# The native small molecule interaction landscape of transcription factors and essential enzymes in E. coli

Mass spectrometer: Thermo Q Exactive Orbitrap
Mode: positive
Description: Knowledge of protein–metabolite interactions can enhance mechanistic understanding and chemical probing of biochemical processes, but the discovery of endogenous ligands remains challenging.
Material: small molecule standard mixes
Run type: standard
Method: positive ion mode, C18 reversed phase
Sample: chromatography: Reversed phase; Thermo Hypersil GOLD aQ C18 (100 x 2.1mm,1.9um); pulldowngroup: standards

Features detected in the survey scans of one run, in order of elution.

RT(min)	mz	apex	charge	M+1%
0.40	179.013	2.0e4	-	-
0.42	205.012	3.4e4	-	-
0.42	190.997	2.8e4	-	-
0.42	183.912	2.4e4	-	-
0.42	328.946	2.1e4	-	-
0.42	243.138	1.9e4	-	-
0.44	173.079	1.7e5	-	-
0.44	181.903	1.6e5	-	-
0.44	180.902	1.2e5	-	-
0.44	154.908	7.2e4	-	-
0.44	266.911	7.0e4	-	-
0.44	208.955	5.2e4	-	-
0.46	261.131	9.5e4	-	-
0.46	276.842	8.5e4	-	-
0.46	299.879	4.8e4	-	-
0.46	305.157	4.7e4	-	-
0.46	342.819	4.2e4	-	-
0.46	287.860	3.7e4	-	-
0.48	175.018	1.4e5	-	-
0.48	205.029	1.1e5	-	-
0.48	262.985	7.6e4	-	-
0.48	294.969	6.8e4	-	-
0.48	324.931	6.5e4	-	-
0.48	342.893	5.9e4	-	-
0.48	193.029	3.5e4	-	-
0.51	255.048	2.0e5	-	-
0.51	278.999	1.6e5	-	-
0.51	339.088	1.4e5	-	-
0.51	223.118	1.1e5	-	-
0.51	210.087	9.1e4	-	-
0.51	241.287	8.3e4	-	-
0.52	162.951	2.1e5	-	-
0.52	340.871	2.1e5	-	-
0.52	394.858	2.1e5	-	-
0.52	238.960	2.0e5	-	-
0.52	176.970	1.9e5	-	-
0.52	185.964	1.9e5	-	-
0.52	253.973	1.8e5	-	-
0.52	262.972	1.7e5	-	-
0.52	263.971	1.6e5	-	-
0.52	295.873	1.6e5	-	-
0.52	168.020	1.6e5	-	-
0.52	204.496	1.6e5	-	-
0.52	414.890	1.6e5	-	-
0.52	318.905	1.6e5	-	-
0.52	181.915	1.6e5	-	-
0.52	153.494	1.6e5	-	-
0.52	325.934	1.6e5	-	-
0.52	182.944	1.5e5	-	-
0.52	332.882	1.5e5	-	-
0.52	303.953	1.4e5	-	-
0.52	230.960	1.4e5	-	-
0.52	184.940	1.4e5	-	-
0.52	176.008	1.4e5	-	-
0.52	664.116	1.4e5	-	-
0.52	179.936	1.3e5	-	-
0.52	337.885	1.3e5	-	-
0.52	183.496	1.2e5	-	-
0.52	192.032	1.2e5	-	-
0.52	175.959	1.2e5	-	-
0.52	199.004	1.2e5	-	-
0.52	402.981	1.2e5	-	-
0.52	217.955	1.1e5	-	-
0.52	168.484	1.1e5	-	-
0.52	171.904	1.1e5	-	-
0.52	267.973	1.1e5	-	-
0.52	306.957	1.0e5	-	-
0.52	300.975	1.0e5	-	-
0.52	307.874	1.0e5	-	-
0.52	336.974	1.0e5	-	-
0.52	155.891	1.0e5	-	-
0.52	261.954	1.0e5	-	-
0.52	265.967	1.0e5	-	-
0.52	281.989	9.9e4	-	-
0.52	332.562	9.8e4	-	-
0.52	175.493	9.7e4	-	-
0.52	226.970	9.6e4	-	-
0.52	247.963	9.4e4	-	-
0.52	291.929	9.0e4	-	-
0.52	166.922	8.7e4	-	-
0.52	233.462	8.3e4	-	-
0.52	308.931	8.2e4	-	-
0.52	363.858	8.1e4	-	-
0.52	383.911	8.1e4	-	-
0.52	206.962	8.1e4	-	-
0.52	340.908	7.0e4	-	-
0.52	328.939	7.0e4	-	-
0.52	230.917	7.0e4	-	-
0.52	328.238	6.7e4	-	-
0.52	261.978	6.5e4	-	-
0.52	181.969	6.1e4	-	-
0.52	351.908	5.7e4	-	-
0.52	382.919	5.7e4	-	-
0.52	308.881	5.7e4	-	-
0.52	322.986	5.1e4	-	-
0.52	326.944	4.8e4	-	-
0.52	182.999	4.6e4	-	-
0.54	263.954	2.2e5	-	-
0.54	356.885	2.1e5	-	-
0.54	354.958	1.9e5	-	-
0.54	284.983	1.8e5	-	-
0.54	267.963	1.8e5	-	-
0.54	278.871	1.8e5	-	-
0.54	428.907	1.7e5	-	-
0.54	347.982	1.6e5	-	-
0.54	185.993	1.5e5	-	-
0.54	404.887	1.5e5	1	34
0.54	415.899	1.5e5	-	-
0.54	236.977	1.5e5	-	-
0.54	161.943	1.4e5	-	-
0.54	182.977	1.3e5	-	-
0.54	351.940	1.2e5	-	-
0.54	577.823	1.2e5	-	-
0.54	350.892	1.2e5	-	-
0.54	278.920	1.1e5	-	-
0.54	354.887	1.1e5	-	-
0.54	239.966	1.1e5	-	-
0.54	230.965	1.0e5	-	-
0.54	304.989	9.8e4	-	-
0.54	372.969	9.8e4	-	-
0.54	400.911	9.0e4	-	-
0.54	193.953	8.9e4	-	-
0.54	376.895	8.3e4	-	-
0.54	323.869	7.6e4	-	-
0.54	390.866	7.6e4	-	-
0.54	288.926	7.2e4	-	-
0.54	185.973	7.1e4	-	-
0.54	308.973	5.8e4	-	-
0.54	382.832	5.1e4	-	-
0.54	306.983	5.0e4	-	-
0.54	338.969	5.0e4	-	-
0.54	200.943	4.9e4	-	-
0.54	165.039	4.4e4	-	-
0.56	176.967	1.5e5	-	-
0.56	218.482	1.1e5	-	-
0.56	267.145	1.0e5	-	-
0.56	265.952	1.0e5	-	-
0.56	204.965	9.2e4	-	-
0.56	322.897	7.3e4	-	-
0.56	275.000	6.8e4	-	-
0.56	316.939	5.7e4	-	-
0.56	365.855	3.5e4	-	-
0.57	302.986	2.0e5	-	-
0.57	343.992	2.0e5	-	-
0.57	355.895	2.0e5	-	-
0.57	296.881	1.7e5	-	-
0.57	250.032	1.7e5	-	-
0.57	338.999	1.6e5	-	-
0.57	324.024	1.4e5	-	-
0.57	241.936	1.1e5	-	-
0.57	270.038	1.0e5	-	-
0.57	273.999	1.0e5	-	-
0.57	206.969	8.9e4	-	-
0.57	257.070	8.3e4	-	-
0.57	320.997	7.9e4	-	-
0.57	295.991	7.6e4	-	-
0.57	221.013	7.1e4	-	-
0.57	389.326	6.2e4	-	-
0.57	345.865	5.5e4	-	-
0.57	314.847	5.2e4	-	-
0.57	285.889	4.3e4	-	-
0.57	232.996	3.5e4	-	-
0.59	400.895	2.1e5	-	-
0.59	227.975	2.1e5	-	-
0.59	407.913	2.0e5	-	-
0.59	207.969	2.0e5	-	-
0.59	374.896	1.9e5	-	-
0.59	163.959	1.6e5	-	-
0.59	251.975	1.6e5	-	-
0.59	349.957	1.5e5	-	-
0.59	485.927	1.5e5	-	-
0.59	441.804	1.3e5	-	-
0.59	401.892	1.1e5	-	-
0.59	427.971	1.0e5	-	-
0.59	152.951	9.8e4	-	-
0.59	327.900	9.7e4	-	-
0.59	247.985	8.1e4	-	-
0.59	172.466	7.8e4	-	-
0.59	159.007	7.8e4	-	-
0.59	311.918	7.3e4	-	-
0.59	244.980	7.1e4	-	-
0.59	289.954	7.0e4	-	-
0.59	201.980	6.8e4	-	-
0.59	273.926	6.7e4	-	-
0.59	340.890	6.6e4	-	-
0.59	235.965	6.1e4	-	-
0.59	196.078	5.8e4	-	-
0.59	244.973	5.7e4	-	-
0.59	203.975	5.0e4	-	-
0.59	291.033	4.8e4	-	-
0.59	163.922	4.2e4	-	-
0.60	322.881	2.1e5	-	-
0.60	298.946	1.9e5	-	-
0.60	193.970	1.7e5	-	-
0.60	182.941	1.7e5	-	-
0.60	312.925	1.5e5	-	-
0.60	261.021	1.4e5	-	-
0.60	205.001	1.3e5	-	-
0.60	323.879	1.1e5	-	-
0.60	412.850	1.1e5	-	-
0.60	282.935	9.0e4	-	-
0.60	486.801	8.1e4	-	-
0.60	326.891	7.8e4	-	-
0.60	393.863	7.6e4	-	-
0.60	386.917	7.4e4	-	-
0.60	283.933	6.0e4	-	-
0.60	306.906	5.9e4	-	-
0.60	429.853	5.5e4	-	-
0.60	154.947	4.7e4	-	-
0.60	311.889	4.6e4	-	-
0.60	239.004	4.3e4	-	-
0.60	348.071	3.8e4	-	-
0.60	207.876	3.8e4	-	-
0.60	230.890	3.4e4	-	-
0.62	173.022	1.9e5	-	-
0.62	195.960	1.9e5	-	-
0.62	165.938	1.8e5	-	-
0.62	506.945	1.5e5	-	-
0.62	354.049	1.5e5	-	-
0.62	362.908	1.5e5	-	-
0.62	246.862	1.4e5	-	-
0.62	341.916	8.9e4	-	-
0.62	367.075	7.7e4	-	-
0.62	251.028	7.1e4	-	-
0.62	164.970	5.8e4	-	-
0.62	172.990	5.7e4	-	-
0.62	248.988	5.3e4	-	-
0.62	292.926	5.2e4	-	-
0.62	272.980	5.0e4	-	-
0.62	332.858	5.0e4	-	-
0.62	190.873	4.9e4	-	-
0.62	230.994	4.7e4	-	-
0.62	556.400	4.5e4	-	-
0.62	457.848	4.2e4	-	-
0.62	158.954	3.3e4	-	-
0.63	255.122	1.5e5	-	-
0.63	223.980	1.5e5	-	-
0.63	318.978	1.2e5	-	-
0.63	200.952	1.1e5	-	-
0.63	313.034	1.0e5	-	-
0.63	301.012	9.8e4	-	-
0.63	184.964	9.6e4	-	-
0.63	199.021	9.2e4	-	-
0.63	416.981	6.5e4	-	-
0.63	159.946	6.0e4	-	-
0.63	270.976	5.5e4	-	-
0.63	165.007	4.8e4	-	-
0.63	213.959	4.2e4	-	-
0.63	202.873	4.1e4	-	-
0.63	290.926	4.0e4	-	-
0.63	174.961	2.8e4	-	-
0.65	299.020	1.2e5	-	-
0.65	422.092	1.1e5	-	-
0.65	452.009	1.0e5	-	-
0.65	197.956	8.7e4	-	-
0.65	187.002	7.7e4	-	-
0.65	200.948	6.3e4	-	-
0.65	153.054	5.6e4	-	-
0.65	276.910	4.7e4	-	-
0.65	175.018	3.5e4	-	-
0.67	207.008	1.0e5	-	-
0.67	249.004	8.1e4	-	-
0.67	424.034	7.8e4	-	-
0.67	285.096	7.6e4	-	-
0.67	204.979	7.4e4	-	-
0.67	221.024	6.0e4	-	-
0.67	415.042	5.6e4	-	-
0.67	193.029	5.3e4	-	-
0.67	490.008	5.3e4	-	-
0.67	190.964	5.2e4	-	-
0.67	426.032	3.9e4	-	-
0.67	201.865	3.8e4	-	-
0.67	336.894	3.6e4	-	-
0.67	170.990	3.2e4	-	-
0.67	232.974	2.4e4	-	-
0.67	179.880	2.3e4	-	-
0.68	263.876	4.3e4	-	-
0.68	196.126	2.4e4	-	-
0.70	265.043	1.6e5	-	-
0.70	258.983	8.1e4	-	-
0.70	336.997	7.1e4	-	-
0.70	215.024	5.6e4	-	-
0.70	224.980	4.7e4	-	-
0.70	379.834	3.2e4	-	-
0.70	219.869	2.8e4	-	-
0.72	244.986	2.1e5	-	-
0.72	219.056	1.4e5	-	-
0.72	304.989	1.0e5	-	-
0.72	205.040	9.7e4	-	-
0.72	326.900	8.4e4	-	-
0.72	284.894	8.2e4	-	-
0.72	231.006	8.1e4	-	-
0.72	257.993	7.7e4	-	-
0.72	404.913	7.7e4	-	-
0.72	233.035	7.1e4	-	-
0.72	262.878	6.6e4	-	-
0.72	304.965	4.9e4	-	-
0.72	344.910	4.6e4	-	-
0.72	229.013	4.4e4	-	-
0.72	334.882	2.6e4	-	-
0.72	311.313	2.3e4	-	-
0.74	363.790	5.1e4	-	-
0.74	278.888	3.7e4	-	-
0.74	266.938	3.7e4	-	-
0.74	318.792	3.1e4	-	-
0.74	328.901	2.1e4	-	-
0.74	311.168	2.0e4	-	-
0.74	256.888	1.7e4	-	-
0.76	196.933	6.1e4	-	-
0.76	334.836	4.8e4	-	-
0.76	220.884	4.1e4	-	-
0.76	183.949	3.0e4	-	-
0.76	246.902	3.0e4	-	-
0.76	203.881	2.7e4	-	-
0.76	225.886	2.6e4	-	-
0.76	609.814	2.2e4	-	-
0.79	458.942	1.9e5	-	-
0.79	379.075	1.1e5	-	-
0.79	319.072	1.0e5	-	-
0.79	446.992	1.0e5	-	-
0.79	229.040	9.8e4	-	-
0.79	372.026	9.4e4	-	-
0.79	301.061	9.3e4	-	-
0.79	357.022	9.2e4	-	-
0.79	333.088	7.9e4	-	-
0.79	358.021	7.6e4	-	-
0.79	281.075	7.0e4	-	-
0.79	327.068	6.9e4	-	-
0.79	315.012	6.8e4	-	-
0.79	350.986	6.6e4	-	-
0.79	436.024	6.2e4	-	-
0.79	255.006	6.0e4	-	-
0.79	397.049	5.5e4	-	-
0.79	536.957	5.5e4	-	-
0.79	354.015	5.2e4	-	-
0.79	189.978	5.2e4	-	-
0.79	344.031	4.3e4	-	-
0.79	421.059	4.1e4	-	-
0.79	457.934	4.0e4	-	-
0.79	367.062	4.0e4	-	-
0.79	345.039	3.4e4	-	-
0.79	475.945	3.3e4	-	-
0.79	205.016	3.2e4	-	-
0.79	448.913	2.6e4	-	-
0.79	164.948	2.4e4	-	-
0.79	408.027	2.2e4	-	-
0.79	161.096	1.6e4	-	-
0.79	229.449	1.5e4	-	-
0.81	204.008	2.3e4	-	-
0.83	208.883	8.7e4	-	-
0.83	197.891	4.8e4	-	-
0.83	408.788	4.5e4	-	-
0.83	260.878	3.1e4	-	-
0.83	191.881	3.1e4	-	-
0.83	314.856	2.2e4	-	-
0.83	265.901	2.1e4	-	-
0.83	217.988	1.9e4	-	-
0.83	400.801	1.8e4	-	-
0.85	383.811	3.3e4	-	-
0.85	274.851	2.4e4	-	-
0.85	627.142	2.2e4	-	-
0.85	388.887	2.1e4	-	-
0.85	293.896	2.0e4	-	-
0.86	182.081	2.1e5	-	-
0.86	253.112	2.0e5	-	-
0.86	193.097	1.6e5	-	-
0.86	221.140	9.6e4	-	-
0.86	281.107	9.4e4	-	-
0.86	249.135	6.5e4	-	-
0.86	661.121	4.2e4	-	-
0.86	625.144	3.7e4	-	-
0.86	165.055	3.4e4	-	-
0.86	162.969	3.3e4	-	-
0.86	221.092	3.0e4	-	-
0.86	663.119	3.0e4	-	-
0.86	195.027	2.9e4	-	-
0.86	202.964	2.4e4	-	-
0.86	198.854	1.9e4	-	-
0.86	267.938	1.7e4	-	-
0.88	327.863	5.7e4	-	-
0.88	204.113	3.8e4	-	-
0.88	313.848	2.6e4	-	-
0.88	195.875	2.6e4	-	-
0.88	341.879	2.2e4	-	-
0.88	203.989	2.0e4	-	-
0.88	272.917	2.0e4	-	-
0.88	210.948	1.8e4	-	-
0.88	210.936	1.6e4	-	-
0.88	424.803	1.5e4	-	-
0.88	334.854	1.5e4	-	-
0.88	258.863	1.5e4	-	-
0.90	281.912	2.1e5	-	-
0.90	295.892	1.5e5	-	-
0.90	192.972	1.2e5	1	14
0.90	178.964	1.2e5	-	-
0.90	272.855	7.8e4	-	-
0.90	248.901	7.7e4	-	-
0.90	274.897	7.5e4	-	-
0.90	191.000	7.3e4	-	-
0.90	352.847	7.1e4	-	-
